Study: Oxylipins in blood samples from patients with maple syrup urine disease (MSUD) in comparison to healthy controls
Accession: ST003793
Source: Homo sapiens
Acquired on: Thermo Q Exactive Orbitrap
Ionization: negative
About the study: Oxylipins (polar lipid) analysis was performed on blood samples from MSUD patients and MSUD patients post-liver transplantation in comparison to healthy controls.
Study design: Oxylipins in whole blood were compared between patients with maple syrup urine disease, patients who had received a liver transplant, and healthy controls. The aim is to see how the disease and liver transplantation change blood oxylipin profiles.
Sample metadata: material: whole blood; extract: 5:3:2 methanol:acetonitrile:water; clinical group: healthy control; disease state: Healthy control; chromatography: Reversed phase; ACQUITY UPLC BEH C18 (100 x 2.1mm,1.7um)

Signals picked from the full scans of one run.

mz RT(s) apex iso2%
512.235 307 1.2e5 -
496.305 307 9.6e4 -
406.273 307 6.2e4 -
477.322 307 2.9e5 -
213.185 307 2.2e5 -
466.329 309 4.2e5 -
594.340 309 3.8e5 -
516.323 309 2.1e5 34
525.277 309 1.1e5 -
485.385 309 7.2e4 -
426.230 309 7.2e4 -
662.327 309 6.9e4 -
251.201 309 6.9e4 -
466.294 309 5.0e5 -
506.289 309 2.6e5 -
483.273 309 2.4e5 -
622.335 309 2.2e5 -
706.432 309 1.9e5 -
407.187 309 1.5e5 -
183.012 309 1.3e5 -
624.388 309 1.2e5 -
299.259 309 8.9e4 -
620.394 309 7.5e4 -
646.373 309 6.5e4 -
562.315 309 6.0e4 -
534.320 310 5.3e5 6
552.332 310 1.3e5 -
494.325 310 1.0e5 -
605.366 310 9.4e4 -
546.318 310 6.1e4 -
703.503 310 1.6e5 -
697.357 310 1.1e5 -
544.318 310 9.6e4 -
550.351 310 2.6e5 -
523.268 310 1.9e5 -
355.285 311 8.6e4 -
592.362 311 4.4e5 -
504.310 311 3.6e5 -
604.362 311 2.8e5 -
712.442 311 1.7e5 -
762.418 311 1.6e5 -
520.304 311 1.0e5 -
578.311 311 8.8e4 -
535.401 311 7.9e4 -
437.327 312 1.9e5 -
566.241 312 7.9e4 -
594.378 312 7.8e4 -
494.289 312 5.2e5 -
307.195 312 3.8e5 -
377.273 312 2.5e5 -
572.259 312 2.0e5 -
342.265 312 1.0e5 -
776.494 312 8.7e4 -
537.280 312 7.4e4 -
494.242 312 7.3e4 -
109.071 312 1.1e5 -
536.208 312 1.0e5 -
708.445 312 9.0e4 -
684.402 312 8.6e4 -
550.264 312 8.5e4 -
534.260 312 7.7e4 -
620.321 313 2.5e5 -
347.226 313 2.3e5 -
391.286 313 2.3e5 -
572.337 313 2.1e5 -
754.488 313 1.8e5 -
620.355 313 1.5e5 -
492.345 313 1.3e5 -
540.295 313 1.2e5 -
548.335 313 8.9e4 -
650.404 313 8.6e4 -
108.995 313 8.1e4 -
542.338 313 7.8e4 -
507.369 313 7.5e4 -
469.354 313 7.4e4 -
509.385 313 6.6e4 -
381.232 313 4.4e5 -
772.513 313 2.2e5 -
692.451 313 1.1e5 -
489.359 313 8.5e4 -
283.228 313 7.8e4 -
515.374 314 8.8e4 -
532.304 314 1.6e5 -
451.344 314 9.1e4 -
574.275 314 6.8e4 -
449.327 314 3.3e5 -
560.335 314 2.0e5 -
580.362 315 1.4e5 -
281.212 315 1.3e5 -
509.289 315 2.2e5 -
618.378 315 2.0e5 -
425.258 315 1.9e5 -
548.300 315 1.9e5 -
536.336 315 9.6e4 -
735.530 315 9.5e4 -
534.281 315 5.9e4 -
556.304 316 1.3e5 -
692.415 316 9.8e4 -
732.446 316 6.4e4 -
720.446 316 2.0e5 -
384.258 316 1.8e5 -
770.498 316 1.8e5 -
415.264 316 1.6e5 -
239.059 316 1.2e5 -
538.352 316 1.1e5 -
469.284 316 8.6e4 -
485.385 316 7.9e4 -
551.298 316 6.7e4 -
561.339 316 6.0e4 -
482.289 317 1.6e5 -
482.325 317 1.5e5 -
152.995 317 9.1e4 -
253.217 317 7.4e4 -
297.243 317 4.4e5 -
530.286 317 3.3e5 -
722.461 317 1.6e5 -
477.224 317 1.3e5 -
752.399 317 1.0e5 -
762.384 317 7.0e4 -
393.301 317 6.7e4 -
507.273 317 4.1e5 -
632.394 317 4.0e5 8
520.304 317 3.4e5 -
391.286 317 1.9e5 -
299.259 317 1.3e5 -
508.306 317 8.8e4 -
666.435 317 8.6e4 -
620.393 317 7.1e4 -
674.366 317 6.8e4 -
724.369 317 6.7e4 -
557.309 318 9.9e4 -
385.260 318 8.2e4 -
648.352 319 1.0e5 -
431.317 319 6.7e4 -
510.284 319 5.3e5 -
636.350 319 4.0e5 -
558.333 319 3.0e5 -
508.341 319 2.9e5 -
738.384 319 8.8e4 -
381.337 319 8.5e4 -
492.310 319 7.6e4 -
704.338 319 6.5e4 -
530.325 320 1.6e5 -
650.368 320 1.5e5 -
565.315 320 1.1e5 -
717.519 320 5.0e5 12
736.369 320 1.6e5 -
511.400 320 8.8e4 -
636.389 321 3.9e5 -
774.529 321 1.3e5 -
585.305 321 1.2e5 -
622.373 321 8.9e4 -
704.397 321 7.2e4 -
490.294 321 6.1e4 -
485.267 321 1.6e5 -
610.373 322 2.5e5 -
588.367 322 2.3e5 -
696.373 323 2.3e5 -
750.384 323 1.8e5 -
564.367 323 1.1e5 -
546.282 323 7.3e4 -
538.352 323 6.2e4 -
598.291 323 1.8e5 -
778.415 323 1.0e5 -
597.282 323 9.4e4 -
682.358 323 9.1e4 -
746.462 323 7.3e4 -
772.404 323 6.8e4 -
678.399 323 6.5e4 -
644.394 323 6.4e4 -
551.336 323 6.3e4 -
489.359 323 7.0e4 -
319.249 323 6.8e4 -
746.390 323 6.0e4 -
488.315 324 7.2e4 -
666.399 324 4.7e5 8
464.278 324 4.6e5 -
590.383 324 4.4e5 -
680.342 324 2.7e5 -
535.305 324 2.2e5 -
708.373 324 1.6e5 -
452.315 324 1.2e5 -
507.314 324 1.1e5 -
668.343 324 6.3e4 -
760.405 324 6.1e4 -
483.369 324 6.1e4 -
732.374 324 6.1e4 -
594.341 325 5.2e5 6
579.330 325 3.7e5 -
530.325 325 1.2e5 -
676.383 325 1.0e5 -
540.368 325 9.5e4 -
360.193 325 7.3e4 -
335.244 325 3.4e5 -
369.301 325 1.2e5 -
704.337 325 1.1e5 -
750.566 325 1.0e5 -
295.189 325 5.9e4 -
283.264 326 2.3e5 -
620.327 326 1.7e5 -
678.362 326 1.6e5 -
769.378 326 1.1e5 -
640.292 326 1.1e5 -
142.091 326 1.0e5 -
785.483 326 9.4e4 -
676.347 326 9.3e4 -
682.339 326 8.3e4 -
646.409 326 7.7e4 -
299.026 326 7.2e4 -
612.390 326 6.7e4 -
575.358 326 6.3e4 -
509.760 326 5.9e4 -
351.221 326 1.2e5 -
285.244 326 1.1e5 -
313.239 326 7.3e4 -
650.331 327 1.3e5 -
363.221 327 1.2e5 -
678.436 327 1.1e5 -
602.383 327 1.1e5 -
733.515 327 1.1e5 -
722.459 327 6.7e4 -
585.351 327 6.6e4 -
511.400 327 2.7e5 -
722.389 327 2.4e5 -
353.216 327 1.8e5 -
690.399 327 8.7e4 -
466.294 327 8.6e4 -
453.359 327 8.1e4 -
433.332 327 1.7e5 -
439.343 327 1.2e5 -
299.259 328 2.5e5 -
506.326 328 1.1e5 -
650.367 328 7.7e4 -
345.264 328 5.9e4 -
522.320 329 3.2e5 20
437.268 329 1.9e5 -
720.374 329 1.5e5 -
622.373 329 1.4e5 -
762.493 329 1.1e5 -
704.379 329 8.7e4 -
620.358 329 8.5e4 -
748.404 329 8.3e4 -
342.247 329 7.9e4 -
716.379 329 6.9e4 -
546.281 329 3.1e5 -
594.378 329 2.2e5 -
152.995 329 1.3e5 -
517.390 329 1.2e5 -
490.294 329 1.0e5 -
556.340 329 6.9e4 -
670.356 329 6.3e4 -
710.461 329 1.1e5 -
660.313 329 8.4e4 -
634.373 330 4.8e5 -
549.320 330 2.1e5 -
596.357 330 7.3e4 -
493.299 330 6.6e4 -
321.211 330 5.2e5 -
652.347 330 3.0e5 -
361.260 330 1.1e5 -
485.385 330 6.5e4 -
750.437 331 3.2e5 14
452.315 331 1.5e5 -
604.363 331 1.1e5 -
400.289 331 1.1e5 -
504.310 331 9.6e4 -
710.388 331 8.7e4 -
641.333 331 8.1e4 -
736.403 331 7.8e4 -
548.297 331 4.9e5 -
713.352 332 5.9e5 -
610.336 332 2.6e5 -
784.477 332 1.9e5 -
596.320 332 9.8e4 -
395.247 332 9.4e4 -
724.404 332 8.0e4 -
492.310 332 7.6e4 -
620.393 332 6.8e4 -
788.508 332 5.9e5 -
706.394 332 3.3e5 20
694.430 332 3.0e5 -
548.335 332 2.1e5 -
692.378 332 2.0e5 -
664.347 332 1.8e5 -
180.859 332 1.7e5 -
656.340 332 1.5e5 -
774.528 332 1.3e5 -
589.284 332 1.2e5 -
636.388 332 1.0e5 -
590.291 332 9.9e4 -
443.316 332 9.8e4 -
638.403 332 9.3e4 -
748.512 332 9.0e4 -
177.859 332 9.0e4 -
634.409 332 8.9e4 -
174.860 332 8.8e4 -
457.317 332 7.7e4 -
592.361 332 7.5e4 -
176.858 332 7.2e4 -
682.358 332 7.0e4 -
686.354 332 6.2e4 -
628.398 333 6.5e4 -
481.299 333 5.7e5 -
393.241 333 3.6e5 -
734.389 333 3.1e5 -
634.337 333 2.7e5 -
267.233 333 2.4e5 -
638.367 333 1.8e5 -
489.278 333 1.7e5 -
662.404 333 1.4e5 -
461.327 333 1.2e5 -
744.482 333 1.1e5 -
592.326 333 8.2e4 -
212.849 333 7.0e4 -
660.354 334 7.6e4 -
371.221 334 7.3e4 -
668.378 334 2.9e5 -
660.389 334 1.0e5 -
589.785 334 7.7e4 -
781.414 334 7.2e4 -
493.295 334 6.6e4 -
134.893 334 4.3e5 -
445.296 334 2.3e5 -
626.330 334 2.2e5 -
136.890 334 1.4e5 -
423.252 334 1.3e5 -
741.385 334 8.7e4 -
582.796 334 7.7e4 -
685.356 334 7.0e4 -
280.983 334 6.1e4 -
483.298 334 5.9e4 -
152.995 335 4.1e5 -
411.275 335 3.6e5 -
419.318 335 1.1e5 -
592.290 335 8.4e4 -
349.239 335 6.4e4 -
148.951 335 6.0e4 -
131.076 335 3.4e5 -
573.451 335 2.6e5 -
777.457 335 1.1e5 -
131.326 335 9.1e4 -
624.223 335 9.0e4 -
524.618 335 7.0e4 -
491.376 335 6.9e4 -
648.352 335 5.3e5 -
708.446 335 2.8e5 -
650.403 335 1.2e5 -
503.758 335 9.4e4 -
507.312 335 9.0e4 -
523.979 335 6.8e4 -
680.378 336 5.3e5 -
153.039 336 4.2e5 -
479.338 336 2.2e5 -
178.858 336 1.0e5 -
400.289 336 8.2e4 -
419.256 336 7.9e4 -
200.858 336 7.2e4 -
593.289 336 6.7e4 -
538.315 336 5.9e5 -
761.545 336 2.4e5 18
757.413 336 1.4e5 -
715.367 336 1.3e5 -
242.220 336 1.3e5 -
734.425 336 9.8e4 -
683.342 336 5.9e4 -
563.335 336 5.2e5 11
591.463 336 2.3e5 -
463.343 336 1.7e5 -
718.394 336 6.5e4 -
747.530 337 3.5e5 -
630.415 337 6.3e4 -
582.293 337 1.4e5 -
732.410 337 9.3e4 -
755.399 337 7.7e4 -
552.367 337 3.2e5 -
759.530 337 2.2e5 -
548.335 337 1.0e5 -
632.393 337 8.8e4 -
646.409 337 7.9e4 -
696.407 337 7.7e4 -
654.362 337 6.1e4 -
770.498 338 3.7e5 -
759.446 338 9.7e4 -
734.461 338 6.4e4 -
325.238 338 2.8e5 -
581.288 338 2.6e5 -
678.362 338 2.0e5 -
674.368 338 1.6e5 -
690.362 338 1.3e5 -
559.473 338 1.2e5 -
421.272 338 1.0e5 -
443.295 338 9.6e4 -
473.282 338 4.4e5 4
550.315 338 4.0e5 -
694.394 338 3.4e5 -
285.243 338 2.9e5 -
662.368 338 1.9e5 -
446.336 338 1.8e5 -
465.358 338 1.6e5 -
768.482 338 1.3e5 -
